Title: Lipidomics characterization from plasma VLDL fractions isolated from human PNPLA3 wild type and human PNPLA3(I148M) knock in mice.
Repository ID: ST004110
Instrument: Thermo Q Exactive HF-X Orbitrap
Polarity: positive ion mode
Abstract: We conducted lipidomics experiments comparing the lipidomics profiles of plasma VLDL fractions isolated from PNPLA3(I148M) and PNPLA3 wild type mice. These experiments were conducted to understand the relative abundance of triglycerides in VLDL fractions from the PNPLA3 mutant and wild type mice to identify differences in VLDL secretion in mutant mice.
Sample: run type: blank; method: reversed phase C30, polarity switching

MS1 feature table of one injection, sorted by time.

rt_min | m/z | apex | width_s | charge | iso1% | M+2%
12.99 | 722.5286 | 3.1e5 | 19 | - | - | -
12.99 | 736.5428 | 1.9e5 | 18 | - | - | -
12.99 | 754.5269 | 1.5e5 | 14 | - | - | -
13.01 | 725.5184 | 4.8e5 | 19 | - | - | -
13.01 | 802.4977 | 4.1e5 | 20 | - | - | -
13.01 | 819.5533 | 2.5e5 | 22 | - | - | -
13.01 | 728.4691 | 1.7e5 | 15 | - | - | -
13.01 | 1349.8890 | 1.6e5 | 11 | - | - | -
13.01 | 799.4781 | 1.3e5 | 10 | - | - | -
13.02 | 687.4424 | 4.5e5 | 22 | - | - | -
13.02 | 833.5699 | 3.4e5 | 21 | - | - | -
13.02 | 339.3731 | 1.5e5 | 7 | - | - | -
13.02 | 683.4898 | 1.5e5 | 12 | - | - | -
13.02 | 1070.7560 | 1.3e5 | 6 | - | - | -
13.04 | 737.5098 | 3.4e5 | 16 | - | - | -
13.04 | 327.2015 | 1.5e5 | 15 | - | - | -
13.04 | 297.2032 | 1.4e5 | 7 | - | - | -
13.04 | 684.2032 | 1.3e5 | 8 | - | - | -
13.05 | 293.1722 | 1.5e5 | 16 | - | - | -
13.05 | 208.1331 | 1.3e5 | 18 | - | - | -
13.05 | 266.1965 | 1.2e5 | 14 | - | - | -
13.06 | 749.5222 | 3.9e5 | 20 | - | - | -
13.06 | 241.1294 | 1.8e5 | 285 | - | - | -
13.06 | 293.2697 | 1.7e5 | 12 | - | - | -
13.06 | 327.1774 | 1.5e5 | 54 | - | - | -
13.06 | 431.3841 | 1.4e5 | 11 | - | - | -
13.06 | 476.3067 | 1.3e5 | 12 | - | - | -
13.08 | 267.1567 | 2.0e5 | 47 | - | - | -
13.08 | 345.0470 | 1.5e5 | 26 | - | - | -
13.08 | 340.3320 | 1.2e5 | 9 | - | - | -
13.08 | 270.1559 | 1.2e5 | 6 | - | - | -
13.09 | 266.1726 | 1.4e5 | 15 | - | - | -
13.09 | 834.6147 | 1.3e5 | 26 | - | - | -
13.09 | 318.3000 | 1.3e5 | 15 | - | - | -
13.09 | 337.2345 | 1.3e5 | 10 | - | - | -
13.09 | 504.4976 | 1.3e5 | 14 | - | - | -
13.09 | 294.2275 | 1.3e5 | 13 | - | - | -
13.11 | 638.6065 | 4.6e5 | 7 | 1 | 47 | -
13.11 | 670.1874 | 3.2e5 | 5 | - | - | -
13.11 | 671.1882 | 2.5e5 | 4 | 1 | 55 | -
13.12 | 291.2536 | 1.4e5 | 13 | - | - | -
13.12 | 215.1753 | 1.3e5 | 11 | - | - | -
13.12 | 277.2017 | 1.3e5 | 8 | - | - | -
13.14 | 283.2125 | 2.0e5 | 12 | - | - | -
13.14 | 310.2350 | 1.4e5 | 7 | - | - | -
13.15 | 415.2112 | 2.3e5 | 135 | - | - | -
13.15 | 270.2426 | 2.0e5 | 44 | - | - | -
13.15 | 239.0800 | 1.9e5 | 156 | - | - | -
13.15 | 452.3579 | 1.8e5 | 77 | - | - | -
13.15 | 786.6850 | 1.5e5 | 18 | - | - | -
13.15 | 706.5940 | 1.3e5 | 9 | - | - | -
13.17 | 512.3007 | 1.6e5 | 18 | - | - | -
13.17 | 280.1759 | 1.4e5 | 12 | - | - | -
13.17 | 295.2126 | 1.4e5 | 12 | - | - | -
13.17 | 407.3356 | 1.3e5 | 9 | - | - | -
13.17 | 308.2430 | 1.2e5 | 12 | - | - | -
13.17 | 814.7150 | 1.2e5 | 11 | - | - | -
13.18 | 999.8702 | 1.6e5 | 11 | - | - | -
13.18 | 203.1503 | 1.5e5 | 40 | - | - | -
13.23 | 257.1722 | 1.9e5 | 83 | - | - | -
13.23 | 592.5674 | 1.6e5 | 43 | - | - | -
13.23 | 256.1906 | 1.4e5 | 25 | - | - | -
13.23 | 277.2017 | 1.2e5 | 8 | - | - | -
13.24 | 725.6881 | 1.6e5 | 27 | - | - | -
13.24 | 283.1874 | 1.6e5 | 17 | - | - | -
13.24 | 295.2241 | 1.4e5 | 12 | - | - | -
13.24 | 265.0907 | 1.4e5 | 8 | - | - | -
13.24 | 804.6046 | 1.3e5 | 9 | - | - | -
13.25 | 912.2367 | 2.2e5 | 5 | - | - | -
13.25 | 259.1400 | 2.2e5 | 306 | - | - | -
13.25 | 681.5941 | 1.6e5 | 25 | - | - | -
13.25 | 356.2851 | 1.6e5 | 40 | - | - | -
13.25 | 504.4973 | 1.4e5 | 6 | - | - | -
13.27 | 760.2211 | 2.2e5 | 195 | - | - | -
13.27 | 313.1617 | 1.5e5 | 33 | - | - | -
13.28 | 327.0081 | 1.3e5 | 18 | - | - | -
13.30 | 714.6589 | 2.0e5 | 15 | - | - | -
13.30 | 562.5408 | 1.9e5 | 17 | - | - | -
13.31 | 595.5232 | 2.4e5 | 56 | - | - | -
13.31 | 735.6378 | 2.2e5 | 14 | - | - | -
13.31 | 270.1557 | 1.5e5 | 4 | - | - | -
13.31 | 207.0854 | 1.5e5 | 22 | - | - | -
13.33 | 407.3349 | 1.2e5 | 6 | - | - | -
13.34 | 534.5438 | 1.9e5 | 4 | - | - | -
13.34 | 215.2199 | 1.3e5 | 5 | - | - | -
13.34 | 859.7607 | 1.3e5 | 8 | - | - | -
13.34 | 489.4781 | 1.3e5 | 16 | - | - | -
13.36 | 536.6129 | 2.5e5 | 10 | - | - | -
13.36 | 310.2350 | 1.5e5 | 6 | - | - | -
13.36 | 429.3185 | 1.4e5 | 22 | - | - | -
13.39 | 337.2344 | 1.6e5 | 37 | - | - | -
13.40 | 1115.3301 | 3.7e5 | 7 | 1 | 83 | 56
13.40 | 1143.3448 | 3.0e5 | 7 | 1 | 101 | 98
13.40 | 1114.3287 | 2.9e5 | 8 | - | - | -
13.40 | 224.8709 | 1.6e5 | 9 | - | - | -
13.40 | 420.3316 | 1.6e5 | 20 | - | - | -
13.40 | 266.1966 | 1.6e5 | 10 | - | - | -
13.40 | 323.1825 | 1.6e5 | 24 | - | - | -
13.40 | 371.1014 | 1.3e5 | 4 | - | - | -
13.40 | 222.1348 | 1.3e5 | 10 | - | - | -
13.42 | 265.2021 | 1.8e5 | 133 | - | - | -
13.42 | 279.1813 | 1.8e5 | 121 | - | - | -
13.42 | 226.1298 | 1.6e5 | 37 | - | - | -
13.42 | 231.1591 | 1.6e5 | 11 | - | - | -
13.42 | 302.2335 | 1.6e5 | 37 | - | - | -
13.42 | 313.1618 | 1.6e5 | 40 | - | - | -
13.42 | 266.1726 | 1.5e5 | 11 | - | - | -
13.42 | 633.6292 | 1.5e5 | 7 | - | - | -
13.42 | 293.2697 | 1.5e5 | 17 | - | - | -
13.42 | 204.1238 | 1.3e5 | 11 | - | - | -
13.42 | 294.9386 | 1.2e5 | 7 | - | - | -
13.43 | 297.1670 | 1.4e5 | 18 | - | - | -
13.45 | 277.0692 | 1.6e5 | 20 | - | - | -
13.45 | 215.1753 | 1.4e5 | 14 | - | - | -
13.45 | 245.1720 | 1.3e5 | 11 | - | - | -
13.46 | 276.1066 | 2.2e5 | 188 | - | - | -
13.46 | 243.0193 | 1.5e5 | 26 | - | - | -
13.47 | 201.0082 | 1.6e5 | 14 | - | - | -
13.49 | 283.2127 | 1.6e5 | 63 | - | - | -
13.49 | 740.7003 | 1.4e5 | 7 | - | - | -
13.50 | 231.1350 | 1.3e5 | 12 | - | - | -
13.52 | 248.1352 | 1.4e5 | 5 | - | - | -
13.53 | 409.3119 | 1.5e5 | 35 | - | - | -
13.55 | 327.0079 | 1.7e5 | 26 | - | - | -
13.55 | 429.3188 | 1.2e5 | 6 | - | - | -
13.56 | 633.6300 | 1.7e5 | 11 | - | - | -
13.56 | 523.5106 | 1.5e5 | 42 | - | - | -
13.56 | 239.0800 | 1.5e5 | 11 | - | - | -
13.56 | 345.0472 | 1.4e5 | 9 | - | - | -
13.56 | 834.6153 | 1.3e5 | 17 | - | - | -
13.58 | 754.6189 | 1.7e5 | 8 | - | - | -
13.58 | 267.1567 | 1.5e5 | 11 | - | - | -
13.58 | 339.2139 | 1.4e5 | 9 | - | - | -
13.58 | 727.6716 | 1.3e5 | 7 | - | - | -
13.59 | 781.6389 | 3.7e5 | 13 | - | - | -
13.59 | 315.1223 | 1.7e5 | 143 | - | - | -
13.59 | 339.3734 | 1.5e5 | 27 | - | - | -
13.59 | 294.2276 | 1.5e5 | 20 | - | - | -
13.59 | 279.1574 | 1.3e5 | 9 | - | - | -
13.61 | 345.1882 | 2.2e5 | 96 | - | - | -
13.61 | 689.5240 | 1.6e5 | 129 | - | - | -
13.61 | 255.0749 | 1.5e5 | 16 | - | - | -
13.62 | 255.0852 | 2.0e5 | 165 | - | - | -
13.62 | 343.2241 | 1.7e5 | 13 | - | - | -
13.62 | 311.2558 | 1.7e5 | 55 | - | - | -
13.62 | 431.3845 | 1.4e5 | 28 | - | - | -
13.64 | 309.2277 | 2.6e5 | 103 | - | - | -
13.64 | 747.5659 | 2.4e5 | 43 | - | - | -
13.64 | 408.3320 | 1.8e5 | 56 | - | - | -
13.64 | 726.6106 | 1.6e5 | 18 | - | - | -
13.64 | 260.1352 | 1.6e5 | 80 | - | - | -
13.65 | 224.8686 | 3.2e5 | 10 | - | - | -
13.65 | 202.1380 | 2.3e5 | 201 | - | - | -
13.65 | 265.2385 | 2.1e5 | 82 | - | - | -
13.65 | 521.4850 | 1.9e5 | 5 | - | - | -
13.65 | 202.1437 | 1.9e5 | 215 | - | - | -
13.65 | 255.1449 | 1.9e5 | 47 | - | - | -
13.65 | 204.1173 | 1.9e5 | 178 | - | - | -
13.65 | 309.1305 | 1.7e5 | 22 | - | - | -
13.66 | 714.2337 | 4.1e5 | 6 | - | - | -
13.66 | 429.0889 | 4.1e5 | 7 | - | - | -
13.66 | 489.1462 | 3.9e5 | 6 | - | - | -
13.66 | 746.6777 | 3.2e5 | 94 | - | - | -
13.66 | 737.2302 | 2.9e5 | 5 | 1 | 57 | -
13.66 | 755.2406 | 2.8e5 | 6 | - | - | -
13.66 | 652.1463 | 2.7e5 | 6 | - | - | -
13.66 | 355.0693 | 2.0e5 | 4 | - | - | -
13.66 | 401.0753 | 1.9e5 | 7 | - | - | -
13.66 | 266.1474 | 1.7e5 | 10 | - | - | -
13.66 | 233.1535 | 1.7e5 | 53 | - | - | -
13.66 | 266.1727 | 1.6e5 | 14 | - | - | -
13.68 | 686.1331 | 4.3e5 | 5 | - | - | -
13.68 | 651.1455 | 3.3e5 | 6 | - | - | -
13.68 | 415.1271 | 3.2e5 | 5 | - | - | -
13.68 | 311.1825 | 2.6e5 | 73 | - | - | -
13.68 | 770.6892 | 2.4e5 | 22 | - | - | -
13.68 | 288.9218 | 2.3e5 | 195 | - | - | -
13.68 | 713.2069 | 2.1e5 | 5 | - | - | -
13.68 | 339.1774 | 2.0e5 | 173 | - | - | -
13.68 | 911.2376 | 1.9e5 | 3 | - | - | -
13.68 | 277.0691 | 1.9e5 | 49 | - | - | -
13.68 | 240.1529 | 1.7e5 | 40 | - | - | -
13.68 | 204.1594 | 1.7e5 | 51 | - | - | -
13.68 | 213.1709 | 1.6e5 | 23 | - | - | -
13.68 | 507.4711 | 1.5e5 | 24 | - | - | -
13.68 | 751.6327 | 1.5e5 | 14 | - | - | -
13.68 | 775.6952 | 1.3e5 | 10 | - | - | -
13.69 | 331.1123 | 3.1e5 | 134 | - | - | -
13.69 | 210.1794 | 2.3e5 | 39 | - | - | -
13.69 | 240.1898 | 2.1e5 | 33 | - | - | -
13.69 | 523.5110 | 2.1e5 | 7 | - | - | -
13.69 | 293.2084 | 1.8e5 | 15 | - | - | -
13.69 | 295.2242 | 1.6e5 | 11 | - | - | -
13.69 | 589.6031 | 1.5e5 | 11 | - | - | -
13.69 | 265.0906 | 1.4e5 | 53 | - | - | -
13.69 | 249.1458 | 1.3e5 | 10 | - | - | -
13.69 | 335.2189 | 1.2e5 | 7 | - | - | -
13.71 | 848.2726 | 5.1e5 | 7 | 1 | 69 | 84
13.71 | 265.1657 | 2.6e5 | 29 | - | - | -
13.71 | 301.1619 | 2.3e5 | 81 | - | - | -
13.71 | 214.0896 | 2.2e5 | 307 | - | - | -
13.71 | 237.1342 | 2.1e5 | 153 | - | - | -
13.71 | 252.1808 | 1.9e5 | 158 | - | - | -
13.71 | 496.3849 | 1.9e5 | 49 | - | - | -
13.71 | 215.2199 | 1.5e5 | 57 | - | - | -
13.71 | 309.1674 | 1.3e5 | 6 | - | - | -
13.71 | 271.1762 | 1.2e5 | 6 | - | - | -
13.72 | 269.1970 | 2.3e5 | 88 | - | - | -
13.72 | 747.6803 | 2.3e5 | 77 | - | - | -
13.72 | 536.5043 | 2.1e5 | 156 | - | - | -
13.72 | 232.1544 | 2.1e5 | 159 | - | - | -
13.72 | 211.0924 | 2.1e5 | 30 | - | - | -
13.72 | 210.1601 | 2.0e5 | 134 | - | - | -
13.72 | 224.1501 | 1.8e5 | 47 | - | - | -
13.72 | 430.3641 | 1.6e5 | 55 | - | - | -
13.72 | 219.0857 | 1.6e5 | 8 | - | - | -
13.72 | 540.4105 | 1.5e5 | 10 | - | - | -
13.72 | 313.1166 | 1.5e5 | 18 | - | - | -
13.72 | 222.1348 | 1.3e5 | 28 | - | - | -
13.72 | 341.2295 | 1.3e5 | 5 | - | - | -
13.74 | 269.1607 | 1.7e5 | 333 | - | - | -
13.74 | 283.1875 | 1.7e5 | 30 | - | - | -
13.74 | 265.2021 | 1.7e5 | 5 | - | - | -
13.74 | 231.1350 | 1.6e5 | 17 | - | - | -
13.74 | 228.1167 | 1.4e5 | 35 | - | - | -
13.75 | 251.1253 | 1.8e5 | 39 | - | - | -
13.75 | 476.3068 | 1.7e5 | 8 | - | - | -
13.75 | 345.0471 | 1.5e5 | 44 | - | - | -
13.75 | 706.5929 | 1.5e5 | 17 | - | - | -
13.75 | 258.1561 | 1.4e5 | 15 | - | - | -
13.75 | 407.3355 | 1.4e5 | 16 | - | - | -
13.77 | 629.5031 | 2.1e5 | 42 | - | - | -
13.77 | 267.1569 | 1.7e5 | 38 | - | - | -
13.77 | 323.2189 | 1.3e5 | 24 | - | - | -
13.78 | 343.2243 | 1.5e5 | 17 | - | - | -
13.80 | 302.3052 | 1.7e5 | 48 | - | - | -
13.80 | 329.0048 | 1.3e5 | 5 | - | - | -
13.81 | 801.7204 | 3.4e5 | 13 | - | - | -
13.81 | 696.6485 | 2.6e5 | 12 | - | - | -
13.83 | 285.2980 | 2.1e5 | 92 | - | - | -
13.83 | 758.7136 | 1.7e5 | 12 | - | - | -
13.83 | 633.6298 | 1.7e5 | 43 | - | - | -
13.83 | 279.1062 | 1.6e5 | 12 | - | - | -
13.83 | 776.5736 | 1.5e5 | 5 | - | - | -
13.84 | 981.8592 | 1.6e5 | 11 | - | - | -
13.84 | 798.7209 | 1.5e5 | 11 | - | - | -
13.84 | 834.6154 | 1.4e5 | 12 | - | - | -
13.84 | 327.2015 | 1.3e5 | 34 | - | - | -
13.84 | 207.0854 | 1.3e5 | 16 | - | - | -
13.84 | 228.2322 | 1.3e5 | 8 | - | - | -
13.86 | 455.3772 | 2.0e5 | 198 | - | - | -
13.86 | 252.1446 | 1.9e5 | 51 | - | - | -
13.86 | 255.2178 | 1.7e5 | 44 | - | - | -
13.86 | 248.1352 | 1.6e5 | 41 | - | - | -
13.86 | 295.2127 | 1.5e5 | 39 | - | - | -
13.86 | 204.1240 | 1.4e5 | 16 | - | - | -
13.86 | 740.5785 | 1.3e5 | 13 | - | - | -
13.87 | 802.7224 | 2.0e5 | 12 | - | - | -
13.87 | 293.2697 | 1.8e5 | 22 | - | - | -
13.87 | 245.1720 | 1.5e5 | 15 | - | - | -
13.87 | 422.3837 | 1.4e5 | 9 | - | - | -
13.87 | 507.4712 | 1.3e5 | 6 | - | - | -
13.89 | 542.4264 | 1.8e5 | 44 | - | - | -
13.89 | 313.1981 | 1.7e5 | 77 | - | - | -
13.89 | 297.2034 | 1.3e5 | 9 | - | - | -
13.89 | 256.1906 | 1.2e5 | 10 | - | - | -
13.90 | 323.1825 | 1.7e5 | 40 | - | - | -
13.90 | 281.1722 | 1.5e5 | 41 | - | - | -
13.92 | 420.3317 | 1.4e5 | 29 | - | - | -
13.95 | 240.1530 | 1.3e5 | 33 | - | - | -
13.96 | 606.6015 | 1.4e5 | 12 | - | - | -
13.98 | 343.1537 | 1.9e5 | 67 | - | - | -
13.98 | 211.0926 | 1.4e5 | 14 | - | - | -
13.98 | 205.0748 | 1.3e5 | 8 | - | - | -
13.98 | 733.5509 | 1.3e5 | 13 | - | - | -
13.98 | 551.2406 | 1.3e5 | 5 | - | - | -
13.98 | 727.6710 | 1.2e5 | 5 | - | - | -
14.01 | 691.5986 | 2.3e5 | 16 | - | - | -
14.01 | 243.1563 | 2.3e5 | 207 | - | - | -
14.01 | 531.5249 | 1.6e5 | 36 | - | - | -
14.01 | 216.1456 | 1.4e5 | 22 | - | - | -
14.01 | 307.0314 | 1.4e5 | 29 | - | - | -
14.01 | 331.2089 | 1.4e5 | 7 | - | - | -
14.01 | 266.1966 | 1.3e5 | 18 | - | - | -
14.02 | 295.2243 | 1.3e5 | 17 | - | - | -
14.02 | 414.2697 | 1.3e5 | 12 | - | - | -
14.04 | 291.2536 | 1.7e5 | 24 | - | - | -
14.04 | 201.0083 | 1.2e5 | 25 | - | - | -
14.05 | 231.1351 | 1.6e5 | 21 | - | - | -
14.05 | 452.3580 | 1.6e5 | 42 | - | - | -
14.05 | 265.2386 | 1.5e5 | 29 | - | - | -
14.05 | 275.1238 | 1.4e5 | 18 | - | - | -
14.05 | 209.1649 | 1.4e5 | 12 | - | - | -
14.05 | 1134.3098 | 1.3e5 | 4 | - | - | -
14.05 | 318.3002 | 1.2e5 | 10 | - | - | -
14.07 | 604.5505 | 1.9e5 | 23 | - | - | -
14.07 | 576.5561 | 1.8e5 | 27 | - | - | -
14.07 | 228.1456 | 1.6e5 | 29 | - | - | -
14.07 | 584.5617 | 1.3e5 | 12 | - | - | -
14.08 | 327.1776 | 1.9e5 | 25 | - | - | -
14.08 | 323.1455 | 1.5e5 | 35 | - | - | -
14.08 | 309.1305 | 1.4e5 | 19 | - | - | -
14.08 | 786.6008 | 1.3e5 | 7 | - | - | -
14.08 | 222.1348 | 1.3e5 | 13 | - | - | -
14.08 | 327.2013 | 1.2e5 | 5 | - | - | -
14.10 | 295.2493 | 1.6e5 | 10 | - | - | -
14.10 | 738.5879 | 1.5e5 | 10 | - | - | -
14.11 | 343.2244 | 1.3e5 | 15 | - | - | -
14.12 | 517.2564 | 2.0e5 | 50 | - | - | -
14.12 | 325.1982 | 1.9e5 | 45 | - | - | -
14.12 | 518.5142 | 1.8e5 | 30 | - | - | -
14.12 | 271.1765 | 1.4e5 | 4 | - | - | -
14.12 | 400.3212 | 1.4e5 | 8 | - | - | -
14.12 | 270.1557 | 1.3e5 | 12 | - | - | -
14.12 | 215.1755 | 1.2e5 | 15 | - | - | -
14.14 | 786.6850 | 1.6e5 | 58 | - | - | -
14.14 | 258.1560 | 1.5e5 | 20 | - | - | -
14.15 | 313.1617 | 1.6e5 | 18 | - | - | -
14.15 | 664.6435 | 1.4e5 | 13 | - | - | -
14.15 | 207.0853 | 1.3e5 | 4 | - | - | -
14.15 | 266.2225 | 1.3e5 | 6 | - | - | -
14.17 | 266.1726 | 1.7e5 | 25 | - | - | -
14.17 | 496.3849 | 1.4e5 | 29 | - | - | -
14.17 | 339.2138 | 1.3e5 | 16 | - | - | -
14.18 | 534.5441 | 1.9e5 | 57 | - | - | -
14.18 | 302.2336 | 1.6e5 | 47 | - | - | -
14.18 | 356.9092 | 1.3e5 | 16 | - | - | -
14.20 | 337.2345 | 1.6e5 | 28 | - | - | -
14.23 | 254.1609 | 1.9e5 | 215 | - | - | -
14.23 | 224.8690 | 1.4e5 | 13 | - | - | -
14.23 | 531.5250 | 1.3e5 | 12 | - | - | -
14.23 | 307.2488 | 1.3e5 | 18 | - | - | -
14.23 | 229.1046 | 1.2e5 | 17 | - | - | -
14.23 | 209.1648 | 1.2e5 | 11 | - | - | -
14.24 | 319.1725 | 1.6e5 | 482 | - | - | -
14.24 | 297.2033 | 1.3e5 | 13 | - | - | -
14.26 | 420.3317 | 1.6e5 | 10 | - | - | -
14.26 | 291.2535 | 1.4e5 | 11 | - | - | -
14.26 | 801.4941 | 1.3e5 | 10 | - | - | -
14.26 | 331.2087 | 1.3e5 | 5 | - | - | -
14.27 | 321.2639 | 1.2e5 | 7 | - | - | -
14.29 | 281.1220 | 2.0e5 | 133 | - | - | -
14.29 | 294.2277 | 1.7e5 | 38 | - | - | -
14.29 | 263.1864 | 1.5e5 | 13 | - | - | -
14.29 | 208.1331 | 1.3e5 | 6 | - | - | -
14.30 | 333.2397 | 1.9e5 | 37 | - | - | -
14.30 | 226.0991 | 1.8e5 | 8 | - | - | -
14.30 | 214.0499 | 1.5e5 | 36 | - | - | -
14.30 | 339.3733 | 1.4e5 | 24 | - | - | -
14.30 | 227.1004 | 1.4e5 | 14 | - | - | -
14.32 | 532.4396 | 3.1e5 | 10 | - | - | -
14.32 | 515.4126 | 2.3e5 | 5 | - | - | -
14.32 | 329.0049 | 1.4e5 | 13 | - | - | -
14.32 | 372.2801 | 1.3e5 | 9 | - | - | -
14.32 | 551.2405 | 1.3e5 | 15 | - | - | -
14.33 | 308.2431 | 1.4e5 | 33 | - | - | -
14.35 | 248.0453 | 2.2e5 | 54 | - | - | -
14.35 | 207.0853 | 1.3e5 | 9 | - | - | -
14.36 | 279.1063 | 1.7e5 | 24 | - | - | -
14.36 | 202.1436 | 1.7e5 | 37 | - | - | -
14.36 | 560.5220 | 1.5e5 | 11 | - | - | -
14.36 | 323.2188 | 1.5e5 | 12 | - | - | -
14.36 | 664.6432 | 1.3e5 | 7 | - | - | -
14.38 | 226.1298 | 1.6e5 | 40 | - | - | -
14.38 | 245.1720 | 1.3e5 | 16 | - | - | -
14.38 | 335.2189 | 1.3e5 | 6 | - | - | -
14.39 | 203.1503 | 1.5e5 | 5 | - | - | -
14.39 | 606.6018 | 1.3e5 | 22 | - | - | -
14.41 | 719.6501 | 1.7e5 | 8 | - | - | -
14.42 | 1217.3644 | 3.3e5 | 6 | 1 | 97 | 108
14.42 | 489.4779 | 2.1e5 | 33 | - | - | -
14.42 | 834.6149 | 1.8e5 | 50 | - | - | -
14.42 | 409.3119 | 1.7e5 | 39 | - | - | -
14.42 | 265.2022 | 1.7e5 | 36 | - | - | -
14.42 | 255.0749 | 1.6e5 | 28 | - | - | -
14.42 | 340.3321 | 1.5e5 | 24 | - | - | -
14.43 | 1173.3370 | 4.7e5 | 5 | - | - | -
14.43 | 1167.2556 | 4.5e5 | 6 | 1 | 102 | -
14.43 | 559.5179 | 3.5e5 | 13 | - | - | -
14.43 | 290.2336 | 2.1e5 | 172 | - | - | -
14.43 | 1189.3502 | 1.9e5 | 6 | 1 | 115 | -
14.43 | 345.1882 | 1.9e5 | 50 | - | - | -
14.43 | 266.1386 | 1.5e5 | 6 | - | - | -
14.45 | 268.1760 | 2.4e5 | 240 | - | - | -
14.45 | 289.1620 | 2.4e5 | 107 | - | - | -
14.45 | 211.0925 | 1.8e5 | 43 | - | - | -
14.46 | 744.2069 | 5.1e5 | 6 | 1 | 70 | -
14.46 | 577.5131 | 2.7e5 | 282 | - | - | -
14.46 | 747.5230 | 2.4e5 | 16 | 1 | 71 | -
14.46 | 224.0116 | 2.3e5 | 138 | - | - | -
14.46 | 295.2127 | 2.2e5 | 5 | - | - | -
14.46 | 249.1707 | 2.2e5 | 125 | - | - | -
14.46 | 747.6805 | 2.0e5 | 32 | - | - | -
14.46 | 294.2276 | 1.8e5 | 7 | - | - | -
14.46 | 673.5292 | 1.7e5 | 19 | - | - | -
14.46 | 725.6880 | 1.7e5 | 48 | - | - | -
14.46 | 589.6032 | 1.5e5 | 24 | - | - | -
14.46 | 270.1556 | 1.3e5 | 6 | - | - | -
14.48 | 1113.9679 | 2.4e5 | 8 | - | - | -
14.48 | 521.4857 | 1.6e5 | 9 | - | - | -
